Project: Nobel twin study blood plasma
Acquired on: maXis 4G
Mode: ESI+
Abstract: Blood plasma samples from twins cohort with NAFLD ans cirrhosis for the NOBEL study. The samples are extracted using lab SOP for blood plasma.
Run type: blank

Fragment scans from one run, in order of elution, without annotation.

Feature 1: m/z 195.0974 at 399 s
Peak m/z	height
95.0479	100
96.0518	40
118.9104	27
123.0752	30
135.0032	18
135.0441	44
136.0766	42
140.0457	37
154.9300	20
155.0120	30
159.0130	33
167.0709	96
168.0887	29
173.0905	42
178.9898	27

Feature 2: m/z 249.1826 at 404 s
Peak m/z	height
80.9462	10
83.0836	13
95.0827	12
98.9846	9
107.0924	9
124.0874	14
125.0892	10
145.0965	11
152.9724	6
166.9590	11
171.0407	11
171.0991	5
191.1341	15
205.0913	10
213.0053	17
226.9774	13
231.8376	8
232.1725	10
236.0970	35
249.1814	100

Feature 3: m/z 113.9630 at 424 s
Peak m/z	height
82.0158	16
88.0208	11
97.0269	13
99.0047	14
100.0071	23
101.0085	19
113.9627	100

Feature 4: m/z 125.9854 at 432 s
Peak m/z	height
81.0444	8
84.9589	100
92.0229	14
100.9966	17
102.9669	27
110.9941	3
116.0064	12
116.9735	8

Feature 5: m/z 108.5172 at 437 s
Peak m/z	height
87.0040	100
88.0062	13
96.0098	17
96.0338	21
104.0154	18

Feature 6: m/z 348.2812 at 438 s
Peak m/z	height
102.0898	28
123.0392	10
123.1228	18
149.0433	18
156.8921	16
162.0760	11
170.8589	15
176.8927	15
189.0013	10
200.0053	15
212.9717	10
232.9641	10
248.9227	16
250.2508	13
258.1517	15
266.9331	15
276.8214	14
278.7280	15
283.0828	13
288.9569	15
302.1994	10
302.2156	11
304.3159	17
312.2503	13
319.0601	13
325.9925	18
330.9398	11
348.2838	100

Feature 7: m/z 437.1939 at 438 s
Peak m/z	height
80.9456	4
114.9141	7
119.0817	4
123.0851	5
132.8820	5
142.9799	5
146.0093	5
171.0601	4
174.9553	4
189.0747	3
190.8477	4
235.0051	6
268.8335	4
281.0875	6
285.1004	4
287.1135	4
295.0987	5
316.9355	4
331.2149	5
357.1432	5
359.2093	4
371.0611	3
399.1743	5
404.2619	3
416.9000	5
417.1375	5
435.1685	12
437.1953	100

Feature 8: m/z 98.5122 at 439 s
Peak m/z	height
82.0324	14
85.0210	12
87.0027	100
87.1153	5
96.0090	33
97.0089	16

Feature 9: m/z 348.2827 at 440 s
Peak m/z	height
140.1448	9
142.0882	7
167.1187	4
171.1043	7
177.0381	6
179.1031	6
186.9479	6
196.9548	4
234.1736	16
255.2334	16
257.0905	7
258.9005	3
272.2528	6
284.9543	6
286.1376	10
289.1666	5
298.2458	8
302.2073	18
305.0602	4
305.2287	6
312.2859	12
313.3005	8
328.9409	5
329.2883	5
348.2844	100

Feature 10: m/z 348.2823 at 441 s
Peak m/z	height
93.0317	5
102.0904	30
107.0142	5
113.0618	6
116.9963	5
123.0956	5
123.1109	9
124.1235	6
149.1319	7
177.0962	6
184.1700	6
222.8219	4
222.8551	5
236.2366	5
255.2286	16
259.0070	9
284.3000	6
294.8282	5
301.1256	5
302.1944	5
307.9196	5
311.9938	5
312.2896	22
329.2915	6
340.9649	5
341.0412	6
342.9830	6
348.2828	100

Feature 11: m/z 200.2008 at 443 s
Peak m/z	height
76.9267	5
88.0751	9
88.9665	4
102.0895	13
111.0824	4
117.9608	6
132.9637	3
146.9620	3
149.9413	5
153.0859	4
158.9653	7
159.9709	4
171.0999	6
174.9758	5
176.0063	6
180.0196	7
180.1235	2
185.1525	4
187.9668	5
195.0174	3
200.1990	100

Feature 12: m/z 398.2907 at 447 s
Peak m/z	height
80.0254	14
97.1002	18
98.1057	14
119.0838	36
125.0167	15
133.8906	20
145.0495	15
152.9031	16
184.0731	18
192.9550	14
202.1114	27
236.9948	14
239.0817	14
256.9126	15
262.1236	17
279.1014	15
281.1222	20
292.0302	18
298.2430	100
298.7383	48
311.9146	14
334.9976	16
339.1711	16
349.9206	16
352.0805	16
356.9149	22
379.3096	23
398.2930	77

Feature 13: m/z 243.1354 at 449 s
Peak m/z	height
107.9411	10
115.0370	11
127.1133	10
136.9284	5
141.9571	8
142.0160	5
151.9863	8
158.0119	8
163.0007	5
172.9007	5
180.8486	8
185.9866	8
198.0145	5
203.9232	9
216.0275	10
243.1339	100

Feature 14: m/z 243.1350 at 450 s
Peak m/z	height
100.9677	9
115.0387	9
123.0827	12
125.0488	3
132.9736	9
146.9610	8
151.1502	8
154.9470	10
160.9619	9
166.7996	11
180.9705	10
183.1535	8
183.8616	8
185.9575	6
195.9897	6
206.0655	9
211.1629	7
214.1281	3
220.9798	8
221.9558	7
222.1164	10
233.8441	13
243.1347	100

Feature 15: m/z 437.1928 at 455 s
Peak m/z	height
86.0960	11
134.9224	10
174.9168	13
175.0355	7
175.1151	11
187.0011	13
253.1095	11
265.9670	7
291.0002	10
299.9650	9
302.0687	8
311.1405	10
313.0207	12
316.8066	20
319.0075	9
320.2019	11
323.1503	12
341.2992	10
361.2734	12
371.7758	10
376.1561	7
392.9294	11
395.0277	12
398.0158	7
401.2178	17
425.2606	14
435.3084	15
437.1920	100

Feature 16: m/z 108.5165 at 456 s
Peak m/z	height
77.9983	27
86.0062	2
87.0033	100
89.0112	2
95.0100	3
96.0091	34
97.0079	4
97.9494	2
98.0125	6
99.0143	4
100.9357	3
105.0118	3
107.0121	1

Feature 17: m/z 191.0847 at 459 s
Peak m/z	height
95.0584	6
115.0530	7
132.9618	5
135.0438	7
136.9539	8
144.9805	4
148.9485	6
149.9513	8
150.9325	6
157.0589	11
165.0030	7
166.9706	9
166.9911	8
169.9532	6
187.0521	5
189.0665	6
191.0853	100

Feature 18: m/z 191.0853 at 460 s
Peak m/z	height
83.0225	6
92.9042	5
100.9909	8
111.0659	5
119.0194	7
128.9384	5
135.0172	4
135.0433	5
135.9621	3
137.9927	9
156.9877	6
158.9829	7
165.0914	8
166.0731	4
167.0329	4
168.9488	7
189.0696	14
191.0859	100

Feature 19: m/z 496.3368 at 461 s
Peak m/z	height
118.0923	16
162.9701	12
184.0728	69
190.0679	13
191.0854	10
225.2220	13
259.0802	11
266.9096	10
285.1709	9
286.8480	12
289.0912	11
290.8134	16
304.9448	9
316.9007	23
327.9090	10
382.8629	10
396.0065	9
418.0039	12
421.9756	10
436.8995	13
438.0729	9
443.1424	15
448.1434	10
460.7998	14
473.1717	9
478.3398	15
479.3318	9
496.3351	100

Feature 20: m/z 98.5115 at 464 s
Peak m/z	height
77.9974	28
79.0001	23
87.0050	100
88.0026	16
96.0094	26

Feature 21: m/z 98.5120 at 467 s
Peak m/z	height
79.0198	12
86.0065	16
87.0033	100
96.0098	28

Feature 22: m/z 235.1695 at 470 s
Peak m/z	height
82.9442	6
83.0201	6
98.9849	11
118.0921	13
118.9242	9
134.0666	8
135.9603	8
150.9840	11
151.0908	3
154.9362	9
174.9486	8
175.0016	10
179.1083	16
183.0187	5
219.1315	14
228.9414	9
235.1675	100

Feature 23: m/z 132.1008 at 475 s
Peak m/z	height
83.0451	10
86.0968	100
87.0993	10
88.0046	14
92.9038	12
113.9599	12
115.9654	8
118.9086	8
132.1040	14

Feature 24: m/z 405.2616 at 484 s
Peak m/z	height
87.1002	3
90.9755	4
104.9885	3
113.9830	7
139.0762	5
143.0953	6
145.0488	5
170.9840	4
173.0129	3
184.0753	8
208.8638	4
223.0579	5
223.1527	5
226.1519	5
244.8367	3
245.0492	4
262.8542	2
264.2684	3
301.0825	4
309.2101	4
332.0044	3
333.0771	3
335.0014	4
343.1930	11
362.2022	3
374.2453	5
398.8614	3
405.2614	100

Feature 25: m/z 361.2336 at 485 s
Peak m/z	height
109.0634	5
118.0852	4
123.1196	7
143.0542	5
147.0525	4
150.9337	3
151.0708	4
163.0726	4
184.8330	4
185.0690	6
202.1097	3
210.9305	2
245.9877	4
246.1449	5
265.2594	4
268.2749	2
284.9011	2
288.8665	2
294.9862	5
299.2985	2
317.1053	4
334.2921	5
334.8670	4
339.2042	4
357.2367	3
357.9662	5
361.2342	100

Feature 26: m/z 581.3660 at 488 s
Peak m/z	height
116.0032	6
123.0426	8
166.1637	5
184.0765	6
186.0435	6
200.1080	6
243.1234	11
261.0598	5
268.9457	6
295.1801	5
305.7389	4
322.6647	6
335.9769	4
336.7943	6
340.0411	5
361.2267	5
428.7973	5
440.9914	6
442.9759	5
471.7204	4
501.2770	9
506.3688	4
509.3831	5
525.2989	5
538.0536	7
548.4458	5
579.3804	5
581.3668	100

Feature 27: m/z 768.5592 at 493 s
Peak m/z	height
107.0856	2
124.9980	3
172.0478	4
184.0732	100
185.0727	7
193.0098	2
229.0148	3
270.8786	3
304.8443	2
304.9776	3
308.1101	3
335.1776	4
371.2679	3
473.1751	2
479.3150	3
502.3210	3
561.1750	2
576.2512	3
593.7615	3
601.0546	2
612.8168	2
653.3845	3
665.3056	2
667.0440	3
688.6542	3
697.2076	2
748.7549	2
768.5510	19

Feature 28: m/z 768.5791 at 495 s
Peak m/z	height
98.9857	3
119.0888	3
120.0814	2
124.9997	11
129.0999	3
134.9284	2
184.0725	100
185.0767	6
196.0459	2
225.8569	2
231.1121	3
267.1265	3
291.1720	2
383.9167	2
420.1973	3
423.9245	4
430.2317	3
439.3111	3
450.7461	3
452.9172	3
456.9178	2
467.8120	4
468.7936	3
482.3299	2
598.1776	3
611.3438	3
643.3124	2
765.5603	3

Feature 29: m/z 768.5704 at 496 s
Peak m/z	height
86.0952	7
130.9904	3
136.0737	3
146.0548	2
184.0465	3
184.0734	100
185.0766	9
207.0612	3
208.1420	2
229.1498	2
280.9792	3
289.9081	2
324.1619	3
352.8846	2
353.1828	2
354.2154	2
398.9431	2
419.1938	2
455.1542	3
481.1850	3
554.7245	2
585.0505	2
596.8152	2
602.3711	2
643.4131	2
663.8602	2
712.2674	3
765.5897	3

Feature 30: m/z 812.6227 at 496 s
Peak m/z	height
83.8728	5
86.0942	9
104.1079	8
125.0014	3
166.0617	4
184.0739	100
185.0756	7
314.1484	3
347.9785	5
364.0157	3
377.1475	5
394.2023	4
419.1838	4
420.1884	4
435.7329	3
436.5082	3
455.1761	4
547.2797	3
581.0985	3
638.2878	4
651.2423	5
663.6901	5
708.8038	3
748.8226	3
781.4333	5
795.5979	7
810.5923	6
812.6155	19

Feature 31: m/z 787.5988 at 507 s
Peak m/z	height
86.0947	2
104.1064	1
124.9963	5
136.0742	1
143.0080	2
146.9797	2
150.1071	1
159.0757	2
184.0729	100
185.0771	12
194.1016	1
223.8396	1
229.1127	1
265.2737	1
281.2695	1
305.2041	1
308.1708	1
361.2669	1
476.2383	1
509.2509	1
667.5098	1
756.0553	2
783.5670	4
784.5782	8
784.6455	4
785.6040	4
785.6599	2
787.6075	6

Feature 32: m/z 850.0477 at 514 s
Peak m/z	height
129.1043	17
175.0291	18
184.0716	56
225.1375	23
227.0930	14
244.9231	14
257.9504	17
270.9356	15
279.1218	17
304.8959	15
307.1528	15
321.9328	14
326.1697	15
331.1364	18
496.3066	17
513.3035	14
604.0005	15
607.4595	13
651.5181	17
776.2811	21
790.5467	15
801.4890	16
808.0085	100
809.0100	16
835.5962	17
836.6235	18
846.5317	30
850.0455	41

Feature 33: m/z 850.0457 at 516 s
Peak m/z	height
129.1048	17
146.9771	16
154.9992	16
168.0927	20
172.0473	15
180.9579	17
184.0728	37
221.1310	23
237.0368	15
238.9745	15
247.9331	15
250.1199	16
273.9648	18
359.9429	22
371.9283	16
414.8863	15
416.9919	25
450.3052	17
462.0084	18
480.0144	16
542.4924	16
655.9618	16
659.9712	19
675.9842	22
692.0475	19
808.0031	100
810.0085	17
847.5146	24

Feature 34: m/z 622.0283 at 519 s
Peak m/z	height
164.9610	3
184.0748	8
207.9867	2
208.9229	3
211.0385	2
221.9415	3
245.9373	4
247.9378	4
267.9394	3
269.9369	4
274.9314	3
311.9392	4
329.9580	3
351.9509	3
371.7787	3
373.9677	2
393.9732	5
400.2573	3
410.7550	2
415.9705	3
457.2159	2
475.9977	4
512.8809	2
540.0056	4
558.9247	2
560.8134	2
589.5253	2
622.0294	100

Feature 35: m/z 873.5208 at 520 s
Peak m/z	height
103.0534	7
184.0750	39
200.0636	5
216.1290	6
227.1285	8
234.2071	8
246.0634	6
267.1266	5
279.2617	6
308.8463	6
368.2078	5
392.8329	5
401.2072	6
497.2918	5
531.1470	5
534.2883	7
565.2695	7
578.7487	6
641.0436	6
720.6520	7
796.6346	6
815.4733	7
822.6566	5
858.4687	5
869.5509	7
870.5698	7
871.4364	7
873.5184	100

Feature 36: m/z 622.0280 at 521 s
Peak m/z	height
86.0945	3
184.0720	8
188.0061	3
210.1095	4
217.1199	6
223.9389	3
227.9274	5
245.9322	6
248.9503	3
269.9332	4
270.9148	3
290.9497	3
331.9515	4
333.9481	3
349.9269	3
361.9790	3
385.1741	3
393.9656	6
425.1584	3
435.2580	4
457.9860	3
477.9846	6
526.2247	4
540.0129	13
541.0098	3
542.9703	3
569.2748	9
622.0296	100

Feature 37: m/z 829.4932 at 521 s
Peak m/z	height
84.0735	5
87.0450	4
104.1095	4
118.9089	4
123.0781	4
124.9995	10
184.0735	66
186.0841	5
196.0751	4
206.1077	3
209.0754	4
235.2040	4
240.1292	4
242.9935	4
247.0234	5
271.1112	5
403.1942	5
406.2014	4
578.2561	4
595.2866	4
628.6438	5
663.1796	5
771.9075	4
783.4992	7
808.5872	5
810.6014	15
811.6087	5
829.4951	100

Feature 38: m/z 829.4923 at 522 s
Peak m/z	height
86.0968	10
104.0519	4
124.9989	8
137.0595	4
146.9824	7
177.0789	4
181.0805	4
184.0728	96
184.9560	4
185.0750	6
196.0010	4
269.1434	4
271.1135	7
371.7646	5
383.2333	6
443.2012	4
481.2448	4
629.5275	4
646.4812	5
737.4210	4
808.5801	4
809.5898	4
810.5977	17
811.6046	9
825.5594	10
826.5344	5
827.6196	5
829.4929	100

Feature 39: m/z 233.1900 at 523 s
Peak m/z	height
83.0493	6
85.1019	6
130.9972	8
132.8841	9
143.0121	9
165.7918	13
168.8708	8
168.9491	9
177.1245	6
192.9585	6
209.9395	8
212.9294	9
217.1585	9
229.0407	8
233.1917	100

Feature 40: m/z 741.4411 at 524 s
Peak m/z	height
98.9825	3
125.0018	9
125.0200	3
130.0646	3
159.0867	3
162.1160	3
175.0438	4
184.0729	75
185.0849	5
228.1387	3
233.1856	3
274.1393	4
288.2060	3
317.1748	4
401.1856	3
426.9481	3
463.2092	6
464.3149	4
507.1432	4
571.0963	3
576.2232	4
606.3749	3
606.5757	3
619.0598	4
695.4233	4
738.4860	5
739.4909	3
741.4442	100

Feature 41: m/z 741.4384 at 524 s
Peak m/z	height
84.0782	2
86.0964	3
124.9991	2
132.9948	2
151.0704	2
184.0720	44
185.0768	4
211.0874	3
267.0271	2
290.0994	2
291.1548	2
297.8554	3
362.2537	2
364.2179	2
385.2927	2
432.7051	2
488.5714	2
491.2509	2
592.6445	3
601.5212	2
669.3351	2
692.8694	2
737.4816	5
737.7211	3
738.5073	6
739.4677	2
739.5131	2
741.4406	100

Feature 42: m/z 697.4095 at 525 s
Peak m/z	height
101.0614	3
104.1047	3
124.9985	11
130.0906	3
137.0563	2
159.1021	2
181.0398	5
184.0731	100
192.0041	2
216.0041	2
272.1228	4
278.2110	3
318.9752	3
355.2259	3
376.9270	2
389.9562	2
413.2045	2
444.7201	3
469.7257	3
477.2645	2
609.6009	3
622.6679	3
626.3115	2
692.1871	2
693.4744	3
694.4817	12
695.4292	2
697.4194	72

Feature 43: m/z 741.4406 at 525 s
Peak m/z	height
86.0954	2
135.0821	2
146.9801	2
184.0721	66
185.0730	4
191.1193	2
195.1181	2
235.1352	2
263.1654	2
287.1445	2
315.1390	3
360.0052	3
404.2478	2
535.2684	2
552.1180	2
627.6754	2
641.6999	2
661.6852	2
669.3312	2
683.3427	2
695.4386	3
701.7044	2
737.4970	3
737.6391	3
738.4763	6
739.0682	4
739.3757	2
741.4401	100

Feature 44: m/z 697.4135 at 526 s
Peak m/z	height
90.0609	3
124.9983	12
166.9988	3
184.0328	2
184.0736	97
184.1051	3
185.0424	2
197.0897	4
202.0831	3
204.1825	2
227.1244	2
265.0048	2
325.2105	3
332.1415	3
332.9200	3
438.8983	3
480.3228	4
521.2808	4
521.9932	4
558.3517	3
596.3719	3
606.9766	2
651.4056	7
693.4689	4
694.4662	9
694.5291	3
695.4131	2
697.4135	100

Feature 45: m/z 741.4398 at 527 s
Peak m/z	height
86.0991	4
87.0442	3
129.1019	3
176.1505	4
184.0744	82
185.0775	7
242.1835	3
271.1122	5
302.0783	4
340.8971	3
360.9055	3
403.2329	4
425.1194	3
430.2184	3
502.3540	5
515.2769	3
526.7191	3
542.4809	3
544.2409	3
669.3759	4
734.2556	5
737.4839	4
737.5171	3
737.6401	4
738.1762	4
738.4991	5
739.5079	8
741.4369	100

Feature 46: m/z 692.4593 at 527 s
Peak m/z	height
82.9432	7
87.0450	7
89.0578	10
121.0610	6
149.1358	6
165.0896	7
184.0738	15
214.0816	8
233.1908	11
246.2428	8
252.0319	6
271.1068	5
277.2120	12
278.2304	7
301.0038	8
321.2477	9
377.0642	7
402.2480	6
452.3118	6
464.5074	9
468.0581	5
491.2628	6
626.8302	8
647.4303	21
689.3434	7
689.5552	10
690.4894	6
692.4618	100

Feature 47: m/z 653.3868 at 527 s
Peak m/z	height
95.0463	3
119.0884	3
123.8871	3
124.9999	2
125.0181	2
155.0639	2
180.9556	2
183.0589	2
183.0966	3
184.0712	2
199.0540	2
200.0246	2
227.0877	5
264.2818	2
269.9350	3
271.1499	4
312.1623	3
326.1494	2
352.9067	2
406.8405	2
451.2262	2
488.2774	3
497.7960	3
542.0775	2
548.6075	3
649.4410	3
650.4410	15
653.3857	100

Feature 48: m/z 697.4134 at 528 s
Peak m/z	height
86.0967	8
87.0449	2
125.0001	4
155.0708	3
166.0574	4
184.0722	85
199.0973	2
264.2787	3
271.1563	2
298.9589	2
315.1416	4
339.0906	3
366.2049	2
381.1139	2
462.7751	3
471.2418	2
475.7827	3
502.1089	3
504.7982	3
536.8403	2
586.3040	4
606.8738	3
669.4174	3
676.4425	3
693.4675	5
694.3301	2
694.4713	5
697.4138	100

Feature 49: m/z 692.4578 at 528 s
Peak m/z	height
89.0605	14
117.0932	7
140.0757	8
141.0532	7
150.0672	8
158.9070	7
165.0860	8
184.0716	23
184.1009	8
199.0618	13
233.1887	11
234.1856	8
243.0814	11
250.7197	8
269.1563	10
271.1518	9
368.8570	11
371.7721	10
372.9648	13
385.1980	8
401.2492	10
412.8255	9
524.8936	11
564.3171	11
584.6571	8
641.8295	8
689.5600	21
692.4623	100

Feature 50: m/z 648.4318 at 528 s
Peak m/z	height
122.0704	9
142.9894	9
152.9797	10
155.0958	9
156.0388	11
168.9973	9
169.0911	11
181.0040	10
233.1927	33
240.0332	13
247.2070	10
277.2141	15
278.2270	17
284.9649	10
291.1588	9
296.9003	14
305.2665	14
307.1169	9
339.2246	12
341.1979	11
372.0534	12
391.6555	10
421.3017	9
448.7451	9
477.1603	9
493.0646	9
503.6835	9
648.4350	100

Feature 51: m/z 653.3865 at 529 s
Peak m/z	height
147.0875	2
155.0285	4
155.1045	2
157.0855	2
162.9447	2
184.0689	4
193.0373	2
199.0907	2
228.1000	2
230.9277	2
259.0803	2
271.1250	2
278.0395	2
342.7804	1
348.0330	2
354.2018	2
358.2303	2
375.7642	2
389.0875	2
407.1685	2
540.8707	2
541.3854	1
559.3707	1
615.3810	2
639.4886	2
650.4523	3
651.4456	2
653.3879	100
